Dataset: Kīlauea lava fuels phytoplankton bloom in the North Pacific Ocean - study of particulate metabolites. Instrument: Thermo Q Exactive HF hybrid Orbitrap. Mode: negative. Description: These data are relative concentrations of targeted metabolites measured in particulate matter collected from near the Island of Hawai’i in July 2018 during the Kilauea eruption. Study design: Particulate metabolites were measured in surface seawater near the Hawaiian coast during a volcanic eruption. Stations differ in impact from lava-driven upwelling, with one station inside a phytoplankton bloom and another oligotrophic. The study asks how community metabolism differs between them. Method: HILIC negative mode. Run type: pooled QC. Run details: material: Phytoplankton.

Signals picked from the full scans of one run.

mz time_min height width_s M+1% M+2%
116.927 0.09 6.8e7 5 - -
61.987 0.09 2.3e7 3 - -
80.964 0.09 9.4e6 5 - -
99.925 0.09 3.1e6 8 - -
115.920 0.09 1.0e6 8 - -
83.024 0.09 8.4e5 5 - -
107.035 0.09 6.4e5 5 - -
73.028 0.09 5.1e5 6 - -
85.999 0.09 4.8e5 6 - -
85.028 0.09 4.5e5 5 - -
68.013 0.09 4.1e5 6 - -
82.960 0.09 4.1e5 7 - -
72.008 0.09 3.9e5 6 - -
87.008 0.09 3.8e5 5 - -
72.992 0.09 3.7e5 6 - -
399.702 0.15 6.7e5 6 - -
116.927 0.16 3.2e7 7 - -
61.987 0.16 3.1e6 4 - -
60.008 0.16 1.6e6 5 - -
80.964 0.16 1.0e6 15 - -
416.705 0.16 6.0e5 6 43 -
294.831 0.18 3.8e6 6 26 7
184.007 0.18 9.5e5 25 7 -
96.959 0.18 7.9e5 24 - -
226.054 0.18 7.6e5 59 15 -
60.983 0.18 4.5e5 4 - -
60.008 0.23 1.8e6 41 - -
195.905 0.24 7.6e5 74 - -
60.983 0.24 6.1e5 10 - -
194.905 0.26 4.3e6 78 - -
61.987 0.26 3.6e6 7 - -
272.884 0.26 6.1e5 37 - -
106.040 0.28 8.6e5 4 - -
61.001 0.39 6.3e5 22 - -
106.040 0.44 7.6e5 4 - -
60.983 0.47 5.9e5 9 - -
61.987 0.50 3.4e6 6 - -
61.115 0.61 3.7e5 9 - -
60.983 0.64 6.0e5 19 - -
212.075 0.68 1.2e8 35 11 4
83.024 0.68 4.1e5 6 - -
141.000 0.68 3.6e5 17 - -
106.040 0.69 1.1e6 3 - -
205.159 0.69 3.8e5 102 - -
156.012 0.71 7.5e6 105 8 5
61.987 0.73 3.6e6 9 - -
249.977 0.73 7.3e5 98 - -
166.054 0.77 4.2e6 552 - -
61.001 0.77 5.9e5 58 - -
106.040 0.79 7.5e5 4 - -
61.001 0.79 3.7e5 7 - -
60.983 0.81 6.1e5 17 - -
214.080 0.84 4.6e5 25 - -
61.987 0.87 3.5e6 11 - -
106.040 1.05 1.1e6 4 - -
61.987 1.13 3.5e6 5 - -
106.040 1.15 1.0e6 4 - -
107.035 1.15 3.8e5 7 - -
96.976 1.21 3.7e5 36 - -
60.983 1.27 5.8e5 17 - -
61.987 1.29 3.6e6 10 - -
61.987 1.37 3.2e6 11 - -
60.983 1.38 5.3e5 8 - -
61.115 1.42 4.0e5 22 - -
106.040 1.45 5.6e5 8 - -
263.133 1.48 4.4e5 5 - -
83.024 1.48 3.6e5 10 - -
245.085 1.50 9.8e5 5 - -
255.046 1.50 4.4e5 4 - -
60.983 1.51 6.0e5 11 - -
247.101 1.51 4.4e5 5 - -
251.096 1.53 5.2e5 5 - -
144.964 1.54 1.1e6 5 - -
277.145 1.56 6.5e5 6 - -
170.996 1.57 4.1e5 114 - -
293.176 1.59 2.1e6 6 18 -
309.171 1.59 8.9e5 7 20 -
278.143 1.59 5.4e5 5 - -
371.165 1.59 4.3e5 5 - -
333.208 1.61 3.9e5 9 30 -
199.170 1.62 6.6e5 6 - -
61.987 1.65 3.7e6 4 - -
185.154 1.65 4.0e5 6 - -
162.982 1.67 4.3e5 4 - -
118.992 1.67 3.9e5 4 - -
186.154 1.69 4.8e5 6 - -
311.187 1.69 3.7e5 6 - -
171.138 1.70 1.1e6 6 - -
60.983 1.70 5.8e5 5 - -
253.145 1.70 3.9e5 6 - -
157.123 1.75 4.9e6 6 9 -
172.139 1.75 1.3e6 5 - -
173.118 1.75 4.3e5 5 - -
329.234 1.78 5.3e5 11 23 -
177.092 1.80 6.7e5 6 11 -
60.983 1.80 6.4e5 5 - -
143.107 1.85 1.7e6 6 9 -
60.983 1.85 4.1e5 8 - -
61.987 1.86 3.6e6 13 - -
61.002 1.94 4.7e5 6 - -
158.911 1.96 4.9e5 5 - -
129.091 1.99 9.0e5 6 8 -
242.176 2.01 1.3e6 6 17 -
185.027 2.01 3.6e5 6 - -
61.987 2.02 3.2e6 7 - -
207.012 2.02 8.1e5 5 - -
171.102 2.02 5.2e5 14 - -
60.869 2.02 4.1e5 14 - -
383.096 2.12 1.0e6 7 12 -
60.869 2.12 3.6e5 6 - -
60.983 2.13 5.6e5 16 - -
199.007 2.15 8.6e5 5 - -
93.033 2.16 4.4e5 17 - -
180.033 2.19 5.7e5 6 - -
115.075 2.21 4.9e6 5 6 -
171.011 2.24 3.7e5 5 - -
91.021 2.26 1.7e7 5 2 4
74.990 2.26 2.9e6 5 - -
92.021 2.26 8.9e5 5 - -
93.000 2.26 6.1e5 5 - -
237.125 2.29 1.7e6 43 - -
131.070 2.29 8.4e5 5 - -
173.118 2.29 5.5e5 4 - -
135.044 2.29 4.4e5 4 - -
101.060 2.30 1.2e6 5 - -
169.008 2.30 5.6e5 4 - -
61.987 2.35 3.9e6 10 - -
194.905 2.35 3.3e6 33 - -
195.905 2.35 5.2e5 11 - -
272.884 2.35 4.2e5 13 - -
209.045 2.37 4.1e5 8 - -
74.993 2.38 5.0e5 20 - -
61.987 2.46 3.4e6 7 - -
170.996 2.48 4.9e5 171 - -
76.969 2.51 1.9e6 216 - -
106.040 2.51 5.2e5 4 - -
214.080 2.51 3.7e5 39 - -
61.987 2.54 3.9e6 11 - -
61.115 2.59 4.2e5 30 - -
60.869 2.60 3.7e5 8 - -
60.983 2.74 6.1e5 29 - -
106.040 2.76 4.4e5 5 - -
61.987 2.82 3.2e6 12 - -
60.983 2.82 6.0e5 30 - -
106.040 2.88 4.2e5 5 - -
124.990 2.98 3.3e6 12 - -
96.959 2.98 2.2e6 13 - -
116.933 2.98 1.0e6 5 - -
61.987 2.99 2.9e6 7 - -
116.927 3.07 2.1e6 5 - -
121.028 3.07 7.1e5 44 - -
114.935 3.13 1.0e7 10 3 45
203.869 3.13 2.8e6 8 3 84
214.832 3.13 1.2e6 10 - -
212.834 3.13 1.1e6 10 - -
294.800 3.13 9.7e5 7 - -
292.802 3.13 7.1e5 8 - -
303.766 3.13 6.6e5 8 - -
207.865 3.13 4.9e5 9 - -
216.830 3.13 4.9e5 9 - -
296.798 3.13 4.1e5 8 - -
437.803 3.13 4.1e5 10 - -
305.764 3.13 4.0e5 8 - -
125.899 3.13 3.8e5 15 - -
61.987 3.15 4.5e6 9 - -
123.901 3.15 9.1e5 17 - -
517.770 3.15 4.3e5 7 - -
337.907 3.16 8.1e6 35 3 43
426.839 3.16 1.7e6 11 - -
428.837 3.16 1.6e6 12 4 22
283.265 3.16 1.2e6 426 - -
560.876 3.16 6.0e5 42 - -
106.040 3.29 9.1e5 8 - -
61.987 3.30 3.1e6 9 - -
116.933 3.39 1.4e6 16 - -
61.987 3.41 2.9e6 7 - -
196.910 3.43 5.8e5 12 - -
61.987 3.46 3.3e6 6 - -
106.040 3.47 9.9e5 5 - -
60.983 3.58 5.9e5 16 - -
116.927 3.77 2.6e6 119 - -
61.001 3.77 4.4e5 8 - -
60.983 3.82 5.9e5 5 - -
60.983 3.93 6.1e5 25 - -
106.040 3.96 5.8e5 15 - -
61.987 4.11 3.3e6 15 - -
249.977 4.11 8.4e5 403 - -
110.975 4.13 1.9e6 13 - -
84.950 4.22 4.8e5 9 - -
106.040 4.24 3.0e6 4 - -
83.024 4.24 1.1e6 4 - -
107.035 4.24 8.0e5 4 - -
109.040 4.24 5.4e5 5 - -
82.953 4.25 1.2e6 11 - -
123.901 4.29 4.9e5 36 - -
337.906 4.30 5.3e6 50 - -
339.904 4.30 2.4e6 52 - -
116.933 4.30 1.4e6 8 - -
61.001 4.30 6.4e5 110 - -
426.839 4.30 5.8e5 17 - -
560.876 4.30 5.2e5 42 - -
205.867 4.30 4.4e5 13 - -
114.935 4.32 3.2e6 32 - -
428.837 4.32 5.2e5 15 - -
261.096 4.33 4.9e5 26 20 -
203.869 4.33 4.5e5 16 - -
134.046 4.39 9.6e5 8 - -
61.987 4.50 2.9e6 5 - -
106.040 4.64 1.2e6 4 - -
83.024 4.64 5.4e5 6 - -
107.035 4.64 3.8e5 6 - -
60.983 4.69 5.5e5 10 - -
134.046 4.73 1.6e6 29 - -
76.969 4.75 2.0e6 64 - -
93.000 4.76 5.4e5 12 - -
106.040 4.83 8.5e5 6 - -
83.024 4.83 4.4e5 4 - -
61.115 4.83 3.7e5 42 - -
106.040 4.93 5.1e5 8 - -
172.957 4.95 1.7e6 129 - -
154.947 4.97 1.1e6 168 - -
60.983 4.97 5.3e5 15 - -
126.904 5.11 1.5e7 10 - -
215.837 5.11 5.8e5 13 - -
60.983 5.11 5.6e5 6 - -
318.738 5.11 5.3e5 9 - -
316.739 5.12 1.2e6 9 - -
61.115 5.14 3.7e5 21 - -
60.983 5.17 6.1e5 10 - -
106.040 5.18 1.2e6 6 - -
71.013 5.23 6.9e5 42 - -
61.987 5.25 2.0e7 16 - -
209.949 5.25 9.2e5 7 11 15
146.965 5.25 5.2e5 12 - -
114.935 5.34 1.2e6 143 - -
106.040 5.40 1.3e6 6 - -
83.024 5.40 4.3e5 6 - -
60.983 5.43 5.0e5 7 - -
255.233 5.49 1.4e6 466 23 -
60.869 5.49 3.7e5 9 - -
61.115 5.56 3.8e5 34 - -
61.987 5.60 3.2e6 5 - -
180.094 5.60 3.8e5 26 - -
172.007 5.62 4.4e5 15 - -
106.040 5.63 4.3e5 6 - -
179.087 5.65 2.5e6 25 - -
60.983 5.66 5.0e5 20 - -
61.987 5.70 3.6e6 6 - -
60.983 5.70 5.9e5 16 - -
111.019 5.73 3.9e5 22 - -
106.040 5.76 9.0e5 4 - -
61.987 5.81 3.6e6 9 - -
61.001 5.82 4.8e5 5 - -
61.987 5.95 3.4e6 7 - -
61.987 6.00 2.9e6 4 - -
106.040 6.14 1.3e6 6 - -
83.024 6.14 4.3e5 7 - -
268.946 6.18 3.6e5 32 - -
94.979 6.21 1.6e7 268 2 -
61.987 6.25 3.2e6 10 - -
79.956 6.25 5.6e5 31 - -
61.987 6.29 3.2e6 4 - -
60.983 6.29 4.7e5 4 - -
89.023 6.42 7.1e5 17 - -
61.987 6.45 3.3e6 18 - -
60.983 6.46 6.0e5 12 - -
61.001 6.59 6.3e5 97 - -
61.115 6.62 3.9e5 10 - -
60.869 6.63 3.8e5 8 - -
61.987 6.74 3.1e6 8 - -
140.985 6.77 3.8e5 21 - -
106.040 6.80 8.0e5 4 - -
61.987 6.86 3.3e6 9 - -
60.983 6.88 5.4e5 6 - -
61.987 6.94 3.2e6 4 - -
60.983 7.00 5.4e5 7 - -
61.987 7.02 3.2e6 7 - -
106.040 7.02 5.2e5 7 - -
60.869 7.08 4.0e5 10 - -
60.983 7.11 5.6e5 6 - -
194.905 7.12 1.4e6 120 - -
61.987 7.14 3.4e6 12 - -
154.947 7.14 1.9e6 119 - -
61.001 7.14 4.4e5 10 - -
106.040 7.15 9.7e5 4 - -
172.957 7.18 2.8e6 121 - -
169.098 7.35 4.2e5 23 - -
61.987 7.37 3.6e6 9 - -
74.993 7.37 9.8e5 40 - -
126.997 7.40 1.7e6 3 - -
61.001 7.43 4.8e5 8 - -
123.901 7.43 4.4e5 91 - -
79.956 7.45 6.8e5 35 - -
124.990 7.46 1.6e7 35 2 22
116.071 7.46 4.7e5 17 - -
106.980 7.46 4.5e5 12 - -
60.983 7.47 7.2e5 18 - -
106.040 7.49 5.5e5 4 - -
60.992 7.50 4.1e8 573 - -
96.976 7.50 4.3e5 164 - -
128.034 7.52 2.7e6 9 7 -
60.008 7.52 1.5e6 192 - -
61.987 7.54 3.1e6 6 - -
61.000 7.54 6.6e5 33 - -
61.115 7.55 5.2e5 10 - -
162.041 7.57 5.2e5 12 - -
170.996 7.58 7.8e5 172 - -
61.987 7.61 3.0e6 5 - -
60.869 7.61 5.0e5 8 - -
60.983 7.66 6.9e5 10 - -
76.969 7.69 2.6e6 205 - -
61.987 7.71 3.6e6 10 - -
139.016 7.71 6.3e5 9 - -
61.115 7.72 3.9e5 8 - -
60.869 7.72 3.7e5 8 - -
62.996 7.77 4.5e6 572 - -
61.995 7.79 6.1e6 573 - -
61.115 7.79 3.9e5 7 - -
95.979 7.80 6.9e5 317 - -
106.040 7.82 2.1e6 5 - -
83.024 7.82 5.2e5 4 - -
116.927 7.85 1.7e6 22 - -
61.001 7.85 7.0e5 18 - -
61.996 7.86 6.0e5 562 - -
60.869 7.88 4.0e5 8 - -
126.997 7.90 1.8e6 12 - -
61.987 7.91 3.1e6 9 - -
60.869 8.02 3.6e5 6 - -
60.983 8.08 6.6e5 16 - -
116.927 8.10 1.8e6 6 - -
194.905 8.10 1.3e6 45 - -
61.987 8.11 3.5e6 17 - -
60.983 8.16 5.5e5 8 - -
106.040 8.16 5.3e5 8 - -
61.001 8.18 4.5e5 8 - -
106.040 8.25 9.7e5 3 - -
76.969 8.27 1.8e6 4 - -
106.040 8.33 1.0e6 7 - -
83.024 8.33 4.8e5 4 - -
107.035 8.33 3.7e5 9 - -
150.041 8.39 2.2e6 13 5 -
167.851 8.40 6.1e5 55 - -
60.869 8.40 3.8e5 18 - -
182.824 8.43 2.4e6 12 - -
254.882 8.43 1.7e6 58 - -
180.826 8.43 1.2e6 11 - -
184.822 8.45 1.2e6 11 - -
160.842 8.48 1.0e6 44 - -
305.680 8.48 8.3e5 56 - -
162.840 8.48 5.7e5 42 - -
299.685 8.48 4.2e5 55 - -
158.844 8.50 5.2e5 45 - -
252.884 8.53 1.7e6 59 - -
303.681 8.53 1.5e6 55 - -
180.842 8.54 1.7e6 46 - -
106.040 8.54 6.0e5 4 - -
60.983 8.60 6.2e5 29 - -
106.040 8.63 4.4e5 4 - -
226.761 8.68 4.1e5 27 - -
61.001 8.71 6.8e5 46 - -
224.763 8.73 1.6e6 31 - -
222.765 8.74 2.0e6 31 - -
220.767 8.74 9.0e5 29 - -
80.916 8.76 1.2e8 37 - -
78.918 8.76 1.0e8 36 - -
60.869 8.76 3.7e5 17 - -
155.001 8.81 3.7e5 10 - -
140.918 8.84 4.6e6 41 - -
60.983 8.84 5.4e5 11 - -
262.739 8.85 1.7e7 34 13 106
266.735 8.85 7.2e6 34 - -
178.843 8.85 1.8e6 47 - -
260.741 8.87 5.8e6 32 12 -
142.916 8.87 5.0e6 41 2 -
268.732 8.87 7.6e5 33 - -
446.559 8.90 3.7e5 21 - -
267.736 8.93 6.9e5 33 - -
90.970 9.03 9.3e5 83 - -
169.849 9.04 8.5e5 55 - -
106.040 9.04 6.4e5 6 - -
182.824 9.09 2.3e6 12 - -
60.983 9.09 5.0e5 8 - -
184.822 9.11 1.1e6 12 - -
180.826 9.12 1.1e6 12 - -
114.935 9.12 4.9e5 27 - -
61.000 9.12 4.8e5 20 - -
60.869 9.14 3.7e5 10 - -
339.904 9.15 5.1e5 12 - -
248.973 9.18 4.6e7 409 - -
296.687 9.18 3.8e6 5 - -
392.820 9.18 3.2e6 4 - -
74.993 9.18 2.4e6 105 - -
298.686 9.18 2.2e6 4 - -
390.822 9.18 2.1e6 4 - -
337.906 9.18 9.8e5 13 - -
300.683 9.18 8.0e5 5 - -
394.818 9.18 7.7e5 4 - -
61.001 9.18 4.4e5 39 - -
90.970 9.20 9.5e5 30 - -
76.990 9.23 4.5e5 35 - -
